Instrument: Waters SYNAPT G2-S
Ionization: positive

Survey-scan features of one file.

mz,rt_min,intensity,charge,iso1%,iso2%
304.300,5.19,3.1e4,-,-,-
486.513,5.22,5.2e3,-,-,-
268.298,5.22,2.2e3,-,-,-
306.307,5.22,7.7e2,-,-,-
204.119,5.25,3.3e5,1,8,1
85.021,5.25,3.1e4,1,5,-
145.043,5.25,2.2e4,-,-,-
144.096,5.25,4.2e3,1,8,-
60.074,5.25,2.5e3,-,-,-
204.178,5.31,4.3e3,-,-,-
204.140,5.31,1.7e3,-,-,-
612.202,5.31,1.6e3,-,-,-
146.047,5.41,1.6e3,-,-,-
1055.346,5.44,1.8e3,-,-,-
335.343,5.49,6.7e2,-,-,-
1128.381,5.49,6.4e2,-,-,-
362.372,5.53,1.9e3,1,10,-
327.382,5.53,5.7e2,-,-,-
488.525,5.56,5.8e2,-,-,-
1057.345,5.59,1.0e3,-,-,-
762.251,5.59,8.6e2,-,-,-
348.328,5.59,7.8e2,-,-,-
516.254,5.59,6.8e2,-,-,-
570.614,5.66,8.1e2,-,-,-
285.332,5.66,7.6e2,-,-,-
710.224,5.78,6.6e2,-,-,-
688.224,5.81,7.4e2,-,-,-
818.397,5.84,5.6e2,-,-,-
752.263,5.96,1.3e3,-,-,-
1128.379,5.96,7.1e2,-,-,-
285.334,5.99,8.1e2,-,-,-
909.307,6.03,7.2e2,-,-,-
1055.346,6.09,1.1e3,1,87,-
751.260,6.36,2.2e3,-,-,-
1054.348,6.58,7.9e2,-,-,-
240.228,6.58,6.3e2,-,-,-
1057.346,6.58,5.6e2,-,-,-
202.176,6.68,8.1e2,-,-,-
906.290,6.71,1.4e3,-,-,-
752.268,6.86,9.6e2,-,-,-
